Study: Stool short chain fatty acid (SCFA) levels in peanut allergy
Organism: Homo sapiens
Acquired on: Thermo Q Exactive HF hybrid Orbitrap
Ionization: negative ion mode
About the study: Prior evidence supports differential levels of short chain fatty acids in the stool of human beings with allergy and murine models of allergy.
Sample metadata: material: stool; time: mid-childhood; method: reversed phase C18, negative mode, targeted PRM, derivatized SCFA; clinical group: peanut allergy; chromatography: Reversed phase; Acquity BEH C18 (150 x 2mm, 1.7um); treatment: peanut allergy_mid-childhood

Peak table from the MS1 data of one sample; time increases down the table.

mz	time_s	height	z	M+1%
160.9141	442	1.3e4	-	-
209.0117	442	6.4e3	-	-
321.0774	443	8.9e3	-	-
426.8478	443	7.2e3	-	-
285.1340	443	7.2e3	-	-
464.8686	443	6.1e3	-	-
359.1397	443	1.9e4	-	-
174.9958	443	1.7e4	-	-
358.8605	443	1.5e4	-	-
168.9479	443	8.1e3	-	-
235.9897	443	7.7e3	-	-
183.9136	443	6.9e3	-	-
366.9303	443	6.5e3	-	-
332.1207	443	1.2e4	-	-
245.1390	443	1.0e4	-	-
187.0602	443	7.9e3	-	-
319.8888	444	7.9e3	-	-
160.9142	444	1.1e4	-	-
243.0869	444	7.0e3	-	-
285.1163	445	9.7e3	-	-
245.8925	445	6.3e3	-	-
174.9974	445	1.2e4	-	-
469.9124	445	9.4e3	-	-
365.8884	445	1.1e4	-	-
293.1252	445	8.7e3	-	-
215.0091	445	2.3e4	-	-
174.9137	445	1.8e4	-	-
340.0215	445	1.4e4	-	-
364.8773	445	1.3e4	-	-
274.9599	445	8.1e3	-	-
357.0118	445	6.5e3	-	-
373.9046	446	6.6e3	-	-
163.9402	446	6.1e3	-	-
310.1041	446	7.0e3	-	-
237.8970	446	6.4e3	-	-
197.9222	446	7.4e3	-	-
285.1340	446	6.7e3	-	-
313.8801	446	6.4e3	-	-
432.8648	446	6.3e3	-	-
180.9289	446	1.0e4	-	-
198.9218	446	6.7e3	-	-
160.9142	447	1.2e4	-	-
385.1324	447	8.0e3	-	-
210.9828	447	7.1e3	-	-
341.1061	447	6.7e3	-	-
187.0134	447	6.7e3	-	-
204.9659	447	6.3e3	-	-
323.9001	447	6.1e3	-	-
324.9421	447	7.1e3	-	-
159.8927	447	6.7e3	-	-
295.8813	447	6.7e3	-	-
176.8996	447	6.3e3	-	-
227.0531	447	6.1e3	-	-
235.8609	447	8.3e3	-	-
293.8845	448	2.0e4	-	-
369.8605	448	6.1e3	-	-
166.0134	448	2.2e4	-	-
365.1601	448	1.3e4	-	-
345.8637	448	6.8e3	-	-
152.8825	448	6.4e3	-	-
178.0248	448	2.4e4	-	-
177.9046	448	7.1e3	-	-
227.0343	448	1.6e4	-	-
389.1790	449	1.1e4	-	-
247.8896	449	7.3e3	-	-
193.0497	449	6.4e3	-	-
433.8362	449	6.0e3	-	-
165.9295	449	8.5e3	-	-
387.8758	449	7.1e3	-	-
249.9183	449	6.3e3	-	-
238.8894	449	7.5e3	-	-
175.0601	449	6.5e3	-	-
411.8543	450	8.9e3	-	-
200.9972	450	7.0e3	-	-
153.8674	450	6.6e3	-	-
166.9422	450	6.1e3	-	-
160.9141	450	1.3e4	-	-
160.9343	450	8.1e3	-	-
430.9278	450	7.1e3	-	-
265.8505	451	1.9e4	-	-
398.8862	451	9.0e3	-	-
225.9150	451	7.3e3	-	-
301.0573	451	8.9e3	-	-
285.1340	451	6.8e3	-	-
385.9385	451	6.5e3	-	-
264.9281	451	7.3e3	-	-
169.0495	451	6.7e3	-	-
366.9302	451	6.3e3	-	-
368.9190	451	6.1e3	-	-
322.1947	452	9.2e3	-	-
196.9210	452	7.9e3	-	-
155.8729	452	6.7e3	-	-
318.9518	452	6.5e3	-	-
283.1006	452	1.9e4	-	-
192.0657	453	8.9e3	-	-
371.0992	453	7.3e3	-	-
445.1221	453	7.4e3	-	-
170.8698	453	6.6e3	-	-
196.0243	453	1.4e4	-	-
319.8887	453	7.3e3	-	-
